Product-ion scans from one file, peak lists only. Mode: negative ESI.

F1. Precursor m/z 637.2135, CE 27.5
95.013 = 110; 123.008 = 131; 139.003 = 107; 207.066 = 74; 358.106 = 174; 373.129 = 341; 403.140 = 145; 433.150 = 1000; 434.154 = 90; 637.214 = 584

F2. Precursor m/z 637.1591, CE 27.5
59.013 = 64; 71.013 = 40; 79.956 = 63; 96.959 = 1000; 117.033 = 48; 149.060 = 40; 637.159 = 513

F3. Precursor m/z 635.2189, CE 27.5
59.012 = 305; 69.033 = 490; 97.028 = 121; 99.008 = 144; 185.008 = 189; 227.128 = 228; 269.139 = 72; 287.150 = 1000; 449.203 = 283; 635.217 = 72

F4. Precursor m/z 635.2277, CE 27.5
71.012 = 63; 79.956 = 67; 80.964 = 502; 94.980 = 114; 122.975 = 51; 152.985 = 59; 164.985 = 116; 225.007 = 179; 577.269 = 1000; 578.272 = 116

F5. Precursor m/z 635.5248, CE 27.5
59.012 = 78; 78.958 = 107; 152.995 = 68; 171.102 = 94; 253.217 = 42; 255.232 = 40; 279.233 = 1000; 280.236 = 87; 399.141 = 77; 617.343 = 44

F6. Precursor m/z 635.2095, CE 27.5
59.013 = 259; 71.012 = 223; 73.028 = 169; 96.959 = 1000; 134.060 = 287; 190.050 = 467; 222.077 = 162; 337.119 = 248; 559.193 = 469; 591.220 = 681

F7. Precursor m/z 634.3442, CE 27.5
61.987 = 1000

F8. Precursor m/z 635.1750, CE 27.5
85.028 = 243; 96.959 = 178; 115.003 = 998; 157.013 = 228; 319.119 = 583; 337.129 = 238; 377.124 = 643; 419.135 = 332; 437.145 = 1000; 539.176 = 360

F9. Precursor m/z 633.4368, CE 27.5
59.012 = 1000

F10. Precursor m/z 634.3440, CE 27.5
61.987 = 1000

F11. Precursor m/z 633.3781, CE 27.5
78.958 = 31; 96.959 = 77; 117.034 = 273; 119.049 = 36; 145.029 = 1000; 146.032 = 51; 163.040 = 31; 633.380 = 649

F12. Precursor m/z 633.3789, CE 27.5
117.033 = 252; 119.049 = 38; 145.029 = 1000; 146.032 = 48; 633.379 = 622

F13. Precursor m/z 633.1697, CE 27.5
96.959 = 1000; 279.123 = 44

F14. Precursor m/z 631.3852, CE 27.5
57.033 = 51; 59.013 = 31; 71.013 = 97; 75.007 = 303; 85.028 = 288; 87.008 = 44; 99.008 = 58; 113.023 = 158; 437.342 = 24; 631.385 = 1000

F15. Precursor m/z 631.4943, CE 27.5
59.013 = 40; 78.958 = 80; 130.040 = 33; 167.900 = 35; 220.839 = 37; 277.217 = 1000; 278.221 = 65; 542.220 = 41; 610.122 = 43

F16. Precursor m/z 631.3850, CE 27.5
57.033 = 48; 59.012 = 30; 71.012 = 40; 72.992 = 24; 75.007 = 304; 85.028 = 249; 95.013 = 40; 99.008 = 26; 113.023 = 143; 631.385 = 1000

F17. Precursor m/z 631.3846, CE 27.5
57.033 = 53; 59.013 = 30; 71.013 = 42; 75.007 = 311; 85.028 = 252; 95.013 = 34; 113.023 = 124; 455.352 = 67; 555.367 = 31; 631.385 = 1000

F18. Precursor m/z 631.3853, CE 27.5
57.033 = 53; 59.013 = 30; 71.013 = 59; 72.992 = 31; 75.007 = 299; 85.028 = 313; 87.008 = 30; 113.023 = 184; 116.010 = 33; 631.385 = 1000

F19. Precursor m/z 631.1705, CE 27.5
96.959 = 527; 120.995 = 1000; 217.123 = 43; 261.112 = 40; 383.117 = 472; 384.120 = 47; 587.180 = 64

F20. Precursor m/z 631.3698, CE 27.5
59.013 = 502; 71.012 = 47; 78.958 = 35; 113.023 = 97; 183.138 = 162; 195.138 = 221; 213.149 = 1000; 214.152 = 56; 409.296 = 687; 410.299 = 79

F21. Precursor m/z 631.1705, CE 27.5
58.995 = 206; 96.959 = 237; 102.985 = 878; 120.995 = 372; 217.123 = 132; 261.113 = 125; 295.101 = 93; 383.117 = 101; 425.128 = 1000; 426.131 = 121

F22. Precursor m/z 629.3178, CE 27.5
59.012 = 1000; 135.044 = 40; 163.039 = 123; 213.149 = 134; 377.196 = 118; 392.221 = 95; 407.243 = 642; 408.247 = 77

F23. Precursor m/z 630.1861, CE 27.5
59.012 = 155; 96.959 = 130; 120.011 = 870; 150.031 = 53; 217.123 = 130; 261.113 = 180; 360.154 = 63; 382.133 = 1000; 383.136 = 79; 586.196 = 68

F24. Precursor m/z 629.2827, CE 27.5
88.039 = 894; 146.060 = 410; 152.071 = 88; 196.061 = 73; 201.124 = 111; 203.082 = 99; 388.187 = 1000; 389.190 = 87; 432.214 = 789; 433.215 = 81

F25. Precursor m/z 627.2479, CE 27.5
71.013 = 322; 103.919 = 600; 104.927 = 474; 114.948 = 390; 171.946 = 304; 277.217 = 384; 339.002 = 757; 349.023 = 367; 567.225 = 1000; 599.217 = 446

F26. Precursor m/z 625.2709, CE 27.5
59.012 = 199; 71.012 = 147; 89.023 = 137; 101.023 = 110; 113.023 = 69; 123.044 = 122; 209.118 = 1000; 227.128 = 191; 397.135 = 277; 415.145 = 182

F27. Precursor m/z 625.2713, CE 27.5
59.013 = 186; 71.013 = 131; 83.049 = 60; 89.023 = 147; 101.023 = 120; 113.023 = 64; 209.118 = 1000; 227.128 = 227; 397.135 = 316; 415.145 = 174

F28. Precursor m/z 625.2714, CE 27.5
59.013 = 168; 71.013 = 153; 89.023 = 132; 101.023 = 118; 113.023 = 57; 209.118 = 1000; 210.121 = 56; 227.128 = 171; 397.135 = 272; 415.145 = 157

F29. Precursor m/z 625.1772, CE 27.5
59.012 = 45; 96.959 = 34; 123.044 = 1000; 124.048 = 39; 167.034 = 184; 207.066 = 51; 209.117 = 44; 293.067 = 47; 301.035 = 48

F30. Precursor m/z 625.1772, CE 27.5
121.028 = 38; 122.037 = 46; 123.044 = 1000; 124.048 = 31; 149.024 = 54; 167.034 = 154; 175.039 = 31; 209.045 = 195; 239.056 = 64; 269.067 = 72

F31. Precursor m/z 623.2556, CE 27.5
59.013 = 428; 71.013 = 284; 73.028 = 137; 89.023 = 155; 101.023 = 182; 113.023 = 116; 195.138 = 124; 375.202 = 549; 417.213 = 1000; 418.216 = 103

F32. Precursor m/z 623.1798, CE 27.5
59.012 = 134; 71.012 = 71; 91.054 = 51; 96.959 = 1000; 101.023 = 56; 117.033 = 170; 135.044 = 58; 149.060 = 148; 159.044 = 51; 623.180 = 745

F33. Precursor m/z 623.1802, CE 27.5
59.012 = 147; 71.012 = 84; 79.956 = 55; 96.959 = 1000; 101.023 = 59; 113.023 = 59; 117.033 = 164; 135.044 = 54; 149.060 = 128; 623.180 = 867

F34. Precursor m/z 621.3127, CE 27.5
59.013 = 1000; 71.013 = 137; 73.028 = 58; 85.028 = 65; 96.959 = 165; 101.023 = 130; 439.269 = 53; 457.279 = 76; 577.323 = 787; 578.328 = 116

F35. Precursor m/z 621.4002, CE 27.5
59.012 = 1000; 78.958 = 70; 89.023 = 43

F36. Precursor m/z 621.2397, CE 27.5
59.013 = 330; 71.013 = 149; 73.028 = 63; 85.028 = 76; 101.023 = 126; 113.023 = 65; 116.928 = 61; 373.187 = 169; 415.197 = 1000; 416.201 = 101

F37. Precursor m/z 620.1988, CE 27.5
61.987 = 1000; 96.959 = 63

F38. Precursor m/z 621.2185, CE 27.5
96.959 = 106; 137.023 = 110; 151.003 = 240; 166.026 = 689; 167.031 = 45; 181.050 = 793; 387.108 = 172; 402.132 = 55; 417.155 = 1000; 418.159 = 113

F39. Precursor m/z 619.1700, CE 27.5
79.956 = 78; 95.951 = 97; 96.959 = 1000; 110.975 = 38; 259.028 = 38; 260.036 = 160; 273.044 = 38; 457.117 = 120; 619.170 = 561

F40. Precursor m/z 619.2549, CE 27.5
78.958 = 83; 416.165 = 108; 459.182 = 1000; 460.185 = 132; 473.197 = 125; 518.196 = 419; 519.199 = 84; 533.220 = 835; 534.222 = 162; 619.257 = 604

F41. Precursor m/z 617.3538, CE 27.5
59.012 = 77; 78.958 = 40; 96.959 = 41; 113.023 = 76; 183.138 = 137; 195.138 = 221; 213.149 = 1000; 214.152 = 56; 409.296 = 951; 410.300 = 120

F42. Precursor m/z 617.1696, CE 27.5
79.956 = 33; 96.959 = 1000; 617.169 = 117

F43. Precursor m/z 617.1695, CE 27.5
79.956 = 35; 96.959 = 1000; 617.169 = 198

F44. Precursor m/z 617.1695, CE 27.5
96.959 = 1000; 175.039 = 47; 193.050 = 33; 217.123 = 49; 261.113 = 87; 617.169 = 109

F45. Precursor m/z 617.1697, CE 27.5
96.959 = 1000

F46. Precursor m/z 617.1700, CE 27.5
96.959 = 1000

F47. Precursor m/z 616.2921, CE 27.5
96.959 = 1000

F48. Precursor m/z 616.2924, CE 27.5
96.959 = 1000

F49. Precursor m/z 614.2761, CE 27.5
96.959 = 1000

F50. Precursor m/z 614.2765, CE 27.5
96.959 = 1000

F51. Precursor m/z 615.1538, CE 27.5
96.959 = 1000

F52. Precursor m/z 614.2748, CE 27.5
74.023 = 121; 99.055 = 112; 128.034 = 316; 143.045 = 443; 160.006 = 122; 179.046 = 84; 210.088 = 83; 254.078 = 104; 272.089 = 205; 306.076 = 1000

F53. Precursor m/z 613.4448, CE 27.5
95.049 = 58; 195.139 = 155; 277.217 = 148; 278.113 = 63; 295.228 = 1000; 296.231 = 82; 317.210 = 454; 318.213 = 54; 361.200 = 56; 613.443 = 178

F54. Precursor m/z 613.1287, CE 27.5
87.924 = 80; 103.919 = 171; 122.893 = 485; 173.133 = 64; 217.123 = 134; 307.019 = 72; 352.016 = 151; 525.150 = 193; 569.139 = 337; 613.129 = 1000

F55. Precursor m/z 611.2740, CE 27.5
78.958 = 284; 79.956 = 40; 96.959 = 1000; 96.968 = 405; 277.217 = 83; 351.061 = 35

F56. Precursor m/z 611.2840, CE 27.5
78.958 = 686; 96.968 = 111; 152.995 = 808; 195.138 = 198; 223.001 = 74; 241.012 = 279; 277.217 = 175; 295.228 = 594; 315.048 = 131; 611.283 = 1000

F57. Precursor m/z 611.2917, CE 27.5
59.013 = 185; 71.012 = 149; 89.023 = 128; 101.023 = 112; 183.138 = 151; 195.138 = 137; 213.149 = 1000; 214.152 = 59; 397.135 = 266; 415.145 = 197

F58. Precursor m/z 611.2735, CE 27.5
78.958 = 155; 96.959 = 1000; 96.968 = 263; 277.217 = 91; 351.060 = 39

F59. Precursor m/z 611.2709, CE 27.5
96.959 = 56; 97.065 = 62; 123.080 = 35; 125.096 = 580; 187.097 = 1000; 188.100 = 37

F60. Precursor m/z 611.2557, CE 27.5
59.013 = 827; 71.012 = 227; 89.023 = 182; 101.023 = 130; 207.138 = 152; 209.118 = 306; 269.139 = 741; 431.192 = 163; 449.203 = 1000; 611.251 = 138

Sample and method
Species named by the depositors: Taraxacum mongolicum
Instrument: Q Exactive
Title: Reference metabolome of Taraxacum mongolicum, several tissues, redundant spectra removed
